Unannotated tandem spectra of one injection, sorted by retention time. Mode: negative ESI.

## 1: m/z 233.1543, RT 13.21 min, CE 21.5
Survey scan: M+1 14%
#MZ | height
70.9168 | 0.030
70.9209 | 0.024
83.0483 | 0.013
97.0645 | 0.014
108.0820 | 0.008
159.0647 | 0.026
182.8447 | 0.010
189.0920 | 0.009
227.1217 | 0.009
233.1540 | 1.000

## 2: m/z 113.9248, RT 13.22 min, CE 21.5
#MZ | height
68.9942 | 0.603
69.9976 | 0.620
70.0285 | 0.037
87.9010 | 0.040
97.9300 | 0.112
113.9248 | 1.000

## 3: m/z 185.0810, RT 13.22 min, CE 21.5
#MZ | height
108.8846 | 0.061
123.0802 | 0.106
125.0958 | 0.246
140.8987 | 0.395
141.0538 | 0.101
141.0908 | 1.000
153.0283 | 0.067
156.8937 | 0.619
185.0809 | 0.710

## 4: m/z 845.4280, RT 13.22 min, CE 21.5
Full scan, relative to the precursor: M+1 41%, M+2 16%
#MZ | height
63.8900 | 0.030
93.9387 | 0.061
115.9181 | 0.030
128.9623 | 0.034
236.9248 | 0.038
240.2079 | 0.040
316.2515 | 0.036
561.1035 | 0.033
754.3822 | 0.059
827.4106 | 0.086
845.4197 | 1.000

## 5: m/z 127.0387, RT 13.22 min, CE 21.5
#MZ | height
79.0784 | 0.332
83.0487 | 1.000
114.0230 | 0.307
127.0388 | 0.472

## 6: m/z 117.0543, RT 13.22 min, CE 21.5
#MZ | height
71.0486 | 0.047
73.0280 | 0.179
99.9243 | 1.000
100.9245 | 0.124
117.0541 | 0.060

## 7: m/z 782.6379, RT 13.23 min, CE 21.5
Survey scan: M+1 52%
#MZ | height
722.6166 | 1.000

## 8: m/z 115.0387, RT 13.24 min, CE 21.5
#MZ | height
68.9942 | 0.240
71.0488 | 0.052
97.9299 | 0.108
99.9243 | 1.000
109.9100 | 0.037
115.0390 | 0.070

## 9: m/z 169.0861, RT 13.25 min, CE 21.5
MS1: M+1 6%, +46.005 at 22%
#MZ | height
68.9713 | 0.034
71.0124 | 0.042
71.0485 | 0.091
97.0638 | 0.057
112.8643 | 0.034
119.1266 | 0.038
125.0594 | 0.085
125.0959 | 1.000
158.1918 | 0.036
169.0862 | 0.487

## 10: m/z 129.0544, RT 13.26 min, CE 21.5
#MZ | height
53.9965 | 0.185
57.8961 | 0.197
70.9431 | 1.000
85.0280 | 0.843
99.9244 | 0.308
101.0228 | 0.433
129.0545 | 0.462

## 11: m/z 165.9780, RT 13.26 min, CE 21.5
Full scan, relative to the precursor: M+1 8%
#MZ | height
113.0579 | 0.027
165.9780 | 1.000

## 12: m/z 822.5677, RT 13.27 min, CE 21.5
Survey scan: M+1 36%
#MZ | height
132.1717 | 0.073
157.9939 | 0.063
279.2328 | 0.991
752.2830 | 0.077
822.5640 | 1.000

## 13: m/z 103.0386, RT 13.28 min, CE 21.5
#MZ | height
57.0331 | 1.000
57.9385 | 0.087
59.0486 | 0.170
100.9242 | 0.267
103.0386 | 0.289

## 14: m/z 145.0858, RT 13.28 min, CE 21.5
#MZ | height
83.0487 | 0.086
99.0800 | 0.056
99.9244 | 0.074
100.9321 | 0.359
101.0593 | 0.125
101.9323 | 0.036
115.9193 | 1.000
116.9194 | 0.127
116.9273 | 0.037
145.0860 | 0.086

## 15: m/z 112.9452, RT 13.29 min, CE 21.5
#MZ | height
68.9942 | 1.000

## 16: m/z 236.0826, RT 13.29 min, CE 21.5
#MZ | height
91.9300 | 0.206
103.9186 | 0.374
174.0086 | 0.216
176.0244 | 0.817
178.0399 | 1.000
190.9277 | 0.189
206.8633 | 0.126
236.0850 | 0.173

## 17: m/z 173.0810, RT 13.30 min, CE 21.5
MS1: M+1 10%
#MZ | height
58.0240 | 0.019
59.0122 | 0.056
99.9242 | 0.058
100.9319 | 0.037
111.0802 | 0.550
112.0835 | 0.045
115.9194 | 0.094
116.9273 | 0.111
127.1115 | 0.032
129.0544 | 0.034
129.0908 | 0.059
173.0810 | 1.000

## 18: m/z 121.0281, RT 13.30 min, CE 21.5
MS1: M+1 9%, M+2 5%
#MZ | height
61.8620 | 0.023
66.9192 | 0.023
70.6140 | 0.056
70.6182 | 0.146
82.2815 | 0.024
87.5293 | 0.021
87.6818 | 0.022
94.0283 | 0.076
97.4361 | 0.023
105.6282 | 0.027
112.7791 | 0.023
121.0282 | 1.000

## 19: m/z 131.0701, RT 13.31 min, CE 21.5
#MZ | height
69.0330 | 0.131
70.8784 | 0.578
85.0642 | 0.388
87.0437 | 1.000
99.0187 | 0.107
99.9241 | 0.288
113.0234 | 0.108
113.9249 | 0.564
131.0699 | 0.680

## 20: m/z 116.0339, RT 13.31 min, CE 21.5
#MZ | height
73.0279 | 0.043
99.9243 | 1.000

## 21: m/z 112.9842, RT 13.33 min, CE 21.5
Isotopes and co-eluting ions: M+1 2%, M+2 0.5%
#MZ | height
68.9942 | 1.000
112.9842 | 0.098

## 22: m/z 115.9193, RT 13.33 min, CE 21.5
#MZ | height
99.9243 | 0.123
115.9193 | 1.000

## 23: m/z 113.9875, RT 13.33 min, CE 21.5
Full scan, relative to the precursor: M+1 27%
#MZ | height
68.9942 | 1.000
69.9976 | 0.937
70.0285 | 0.030
79.0476 | 0.034
97.9298 | 0.112
113.9877 | 0.175

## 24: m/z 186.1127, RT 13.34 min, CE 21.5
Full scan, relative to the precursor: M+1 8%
#MZ | height
55.9721 | 0.021
59.0123 | 0.023
125.0957 | 0.658
142.8966 | 0.075
143.0705 | 0.026
158.8919 | 0.125
186.1126 | 1.000

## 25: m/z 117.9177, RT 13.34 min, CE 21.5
#MZ | height
52.0119 | 0.033
99.9243 | 1.000
100.9245 | 0.190
101.9227 | 0.036
106.0189 | 0.027
117.9176 | 0.386

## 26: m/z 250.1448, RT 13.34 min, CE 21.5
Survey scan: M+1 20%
#MZ | height
103.9186 | 0.081
108.0478 | 0.024
134.9860 | 0.043
150.1541 | 0.024
184.0108 | 0.028
213.0287 | 0.029
250.1444 | 1.000

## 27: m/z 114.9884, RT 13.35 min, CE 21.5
#MZ | height
68.9942 | 0.438
83.9424 | 0.044
97.9298 | 0.126
99.9242 | 1.000
114.9883 | 0.053

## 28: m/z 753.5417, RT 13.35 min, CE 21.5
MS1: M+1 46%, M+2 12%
#MZ | height
74.0586 | 0.049
78.9576 | 0.075
125.0961 | 0.072
152.9947 | 0.083
241.2169 | 0.190
277.2172 | 0.043
288.2926 | 0.097
377.2099 | 0.604
395.2201 | 0.184
424.2849 | 0.114
666.5099 | 1.000
666.6290 | 0.021
753.5421 | 0.323

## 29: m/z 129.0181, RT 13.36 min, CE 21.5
#MZ | height
85.0279 | 1.000
99.9244 | 0.246
101.0231 | 0.285
129.0180 | 0.448

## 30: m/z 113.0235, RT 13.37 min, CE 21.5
#MZ | height
68.9942 | 1.000

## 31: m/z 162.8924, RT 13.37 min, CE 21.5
#MZ | height
83.9651 | 0.033
118.9911 | 0.105
119.0488 | 0.142
133.8478 | 0.037
136.1095 | 0.034
162.8926 | 1.000

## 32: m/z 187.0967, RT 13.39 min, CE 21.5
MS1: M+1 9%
#MZ | height
59.0124 | 0.011
99.9240 | 0.016
115.9194 | 0.024
125.0958 | 0.481
126.0993 | 0.026
131.1138 | 0.014
142.8975 | 0.057
143.0700 | 0.024
143.8978 | 0.064
158.8920 | 0.109
159.8928 | 0.112
169.0855 | 0.030
187.0968 | 1.000

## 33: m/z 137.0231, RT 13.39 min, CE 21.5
#MZ | height
66.0481 | 0.108
93.0332 | 1.000
116.1589 | 0.135
132.1612 | 0.106
137.0232 | 0.762

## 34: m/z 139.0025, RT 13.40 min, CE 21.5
#MZ | height
96.9584 | 0.277
111.0073 | 1.000
139.0027 | 0.684

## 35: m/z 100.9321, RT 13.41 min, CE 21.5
#MZ | height
99.9242 | 0.380
100.9246 | 0.380
100.9321 | 1.000
101.0229 | 0.022

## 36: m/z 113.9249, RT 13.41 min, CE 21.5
#MZ | height
59.0487 | 0.043
68.9942 | 1.000
69.9976 | 0.875
70.0283 | 0.043
97.9297 | 0.103
113.9249 | 0.854

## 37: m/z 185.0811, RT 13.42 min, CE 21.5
#MZ | height
52.9623 | 0.070
66.0095 | 0.059
99.8847 | 0.072
123.0800 | 0.131
125.0957 | 0.260
140.8986 | 0.615
141.0908 | 1.000
156.8938 | 0.750
185.0815 | 0.686

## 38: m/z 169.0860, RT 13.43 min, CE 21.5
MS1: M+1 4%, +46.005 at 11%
#MZ | height
71.0421 | 0.035
71.0486 | 0.073
95.0483 | 0.038
97.0642 | 0.046
109.0281 | 0.034
119.9373 | 0.034
123.0802 | 0.053
125.0596 | 0.085
125.0958 | 1.000
169.0859 | 0.506

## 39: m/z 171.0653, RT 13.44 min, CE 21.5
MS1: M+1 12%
#MZ | height
109.0643 | 0.137
127.0751 | 1.000
127.1115 | 0.294
171.0653 | 0.381

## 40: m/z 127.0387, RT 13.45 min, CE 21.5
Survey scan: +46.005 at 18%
#MZ | height
83.0488 | 1.000
87.9831 | 0.253
127.0388 | 0.314

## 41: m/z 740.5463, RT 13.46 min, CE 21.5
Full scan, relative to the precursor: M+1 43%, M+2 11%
#MZ | height
152.9947 | 0.054
241.2169 | 0.208
277.2188 | 0.013
278.2208 | 0.018
279.2321 | 0.017
280.2361 | 0.019
288.2925 | 0.564
377.2094 | 0.045
451.2458 | 0.020
469.2578 | 0.033
740.5463 | 1.000

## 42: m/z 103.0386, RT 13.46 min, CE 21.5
#MZ | height
57.0331 | 1.000
59.0486 | 0.266
60.0523 | 0.079
100.9242 | 0.213
103.0387 | 0.352

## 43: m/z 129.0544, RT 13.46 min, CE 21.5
#MZ | height
85.0278 | 1.000
99.9241 | 0.250
101.0231 | 0.281
129.0541 | 0.348

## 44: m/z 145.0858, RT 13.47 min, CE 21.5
#MZ | height
83.0486 | 0.084
99.0801 | 0.040
99.9242 | 0.067
100.9322 | 0.410
101.0595 | 0.091
101.9325 | 0.033
115.9193 | 1.000
116.9195 | 0.100
116.9272 | 0.040
145.0856 | 0.063

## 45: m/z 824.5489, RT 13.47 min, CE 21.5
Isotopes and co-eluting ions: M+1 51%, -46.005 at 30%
#MZ | height
68.9941 | 0.095
70.9423 | 0.138
112.9842 | 1.000
164.8663 | 0.022
247.0784 | 0.023
279.2329 | 0.178
293.2482 | 0.180
388.7510 | 0.023
764.5215 | 0.036
781.3082 | 0.029
824.5460 | 0.223

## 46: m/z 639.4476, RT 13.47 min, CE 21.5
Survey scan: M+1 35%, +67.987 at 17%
#MZ | height
52.9371 | 0.108
60.9914 | 0.158
73.0236 | 0.105
113.0632 | 0.121
125.0958 | 0.144
217.1587 | 0.210
235.1707 | 0.248
261.1499 | 0.319
279.1598 | 1.000
593.4455 | 0.558

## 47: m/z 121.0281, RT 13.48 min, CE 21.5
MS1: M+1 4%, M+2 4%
#MZ | height
70.8362 | 0.113
89.6252 | 0.019
94.0283 | 0.079
97.2656 | 0.023
110.6956 | 0.020
121.0282 | 1.000

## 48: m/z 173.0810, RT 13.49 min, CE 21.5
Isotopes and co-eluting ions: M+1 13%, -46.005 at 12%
#MZ | height
59.0122 | 0.062
78.9639 | 0.020
99.9242 | 0.087
100.9319 | 0.030
111.0801 | 0.572
112.0833 | 0.035
115.9193 | 0.093
116.9270 | 0.143
127.1116 | 0.025
129.0546 | 0.046
129.0904 | 0.055
155.0698 | 0.032
155.8590 | 0.022
166.9167 | 0.023
173.0809 | 1.000

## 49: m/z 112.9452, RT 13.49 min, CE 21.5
#MZ | height
68.9942 | 1.000

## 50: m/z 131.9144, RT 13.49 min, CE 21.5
#MZ | height
70.1844 | 0.194
82.7132 | 0.023
93.4140 | 0.023
97.2645 | 0.027
99.9243 | 0.091
100.9320 | 0.061
115.9193 | 1.000

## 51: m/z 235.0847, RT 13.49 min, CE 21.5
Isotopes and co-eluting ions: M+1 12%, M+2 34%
#MZ | height
60.0557 | 0.234
82.0532 | 0.229
89.9244 | 0.323
90.9320 | 0.951
103.9187 | 0.711
106.9267 | 0.401
128.9832 | 0.265
145.0155 | 1.000
146.9583 | 0.812
173.0105 | 0.264
219.0892 | 0.602

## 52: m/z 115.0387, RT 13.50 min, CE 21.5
#MZ | height
68.9942 | 0.436
71.0122 | 0.038
97.9298 | 0.132
99.9243 | 1.000

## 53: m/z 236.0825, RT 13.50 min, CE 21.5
#MZ | height
87.9236 | 0.136
91.9299 | 0.204
103.9186 | 0.398
103.9302 | 0.132
145.9290 | 0.131
176.0248 | 0.819
178.0399 | 1.000
190.9267 | 0.140
204.9395 | 0.161
236.0845 | 0.226

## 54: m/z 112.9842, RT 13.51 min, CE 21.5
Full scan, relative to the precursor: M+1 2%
#MZ | height
68.9942 | 1.000
112.9842 | 0.100

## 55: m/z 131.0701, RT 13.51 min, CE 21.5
#MZ | height
69.0329 | 0.123
70.0130 | 0.970
85.0282 | 0.093
85.0644 | 0.441
87.0435 | 0.888
88.9276 | 0.098
89.0318 | 0.090
92.0174 | 0.111
99.9243 | 0.326
113.0229 | 0.132
113.9247 | 1.000
131.0700 | 0.676

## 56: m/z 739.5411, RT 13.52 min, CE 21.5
#MZ | height
140.0100 | 0.018
152.9950 | 0.042
241.2168 | 0.226
277.2169 | 0.120
278.2217 | 0.129
279.2329 | 0.752
280.2362 | 0.559
281.2486 | 0.076
282.2522 | 0.059
287.2863 | 0.403
288.2925 | 0.124
377.2098 | 0.061
451.2498 | 0.023
458.2639 | 0.019
459.2685 | 0.021
469.2582 | 0.047
476.2761 | 0.028
477.2840 | 0.049
739.5304 | 1.000

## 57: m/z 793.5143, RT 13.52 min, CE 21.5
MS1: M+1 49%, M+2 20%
#MZ | height
55.9298 | 0.014
57.0416 | 0.015
67.9223 | 0.013
170.8994 | 0.013
348.7296 | 0.014
376.7880 | 0.016
463.6956 | 0.016
478.7630 | 0.016
607.7920 | 0.015
793.5152 | 1.000

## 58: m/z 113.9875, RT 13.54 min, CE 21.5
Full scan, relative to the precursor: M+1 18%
#MZ | height
59.0486 | 0.035
67.0814 | 0.023
68.9942 | 1.000
69.9976 | 0.974
70.0282 | 0.035
97.9299 | 0.141
113.9876 | 0.181

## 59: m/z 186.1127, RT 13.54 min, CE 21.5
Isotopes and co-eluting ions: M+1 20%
#MZ | height
125.0958 | 0.661
142.8967 | 0.079
158.8915 | 0.111
186.1126 | 1.000

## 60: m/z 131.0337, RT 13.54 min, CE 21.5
#MZ | height
61.0618 | 0.103
69.0326 | 0.115
77.0669 | 0.111
85.0643 | 0.341
87.0436 | 0.977
99.9241 | 0.399
113.9249 | 1.000
131.0335 | 0.394

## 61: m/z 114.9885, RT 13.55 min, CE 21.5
#MZ | height
68.9622 | 0.729
68.9662 | 0.103
68.9942 | 0.382
71.0487 | 0.039
97.9298 | 0.138
99.9243 | 1.000
114.9890 | 0.041

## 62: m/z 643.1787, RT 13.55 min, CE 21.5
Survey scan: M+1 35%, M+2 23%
#MZ | height
54.0494 | 0.056
70.0719 | 0.348
70.0763 | 0.228
100.9322 | 0.170
112.9546 | 0.062
115.9194 | 0.532
158.9745 | 1.000
275.9055 | 0.060
324.1481 | 0.059
539.7199 | 0.059

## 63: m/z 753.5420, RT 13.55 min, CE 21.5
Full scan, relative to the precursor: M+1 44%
#MZ | height
74.0581 | 0.067
78.9574 | 0.084
115.9193 | 0.209
125.0958 | 0.244
152.9948 | 0.141
158.9743 | 0.338
241.2171 | 0.262
277.2192 | 0.063
288.2914 | 0.123
377.2096 | 0.656
395.2201 | 0.181
424.2848 | 0.173
499.3619 | 0.082
527.2277 | 0.066
583.4131 | 0.061
637.5641 | 0.059
666.5097 | 1.000
753.5433 | 0.254

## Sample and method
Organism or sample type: Solanum lycopersicum
MS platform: Thermo Q Exactive Plus Orbitrap
Preparation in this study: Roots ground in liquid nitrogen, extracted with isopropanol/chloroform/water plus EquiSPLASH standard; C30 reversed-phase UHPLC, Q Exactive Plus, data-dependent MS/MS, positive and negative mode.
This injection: material: roots; extract: isopropanol/chloroform/methanol lipid extraction; method: C30 reversed phase, negative mode; treatment: hypoxia (48 h waterlogging); strain: Moneymaker
Dataset: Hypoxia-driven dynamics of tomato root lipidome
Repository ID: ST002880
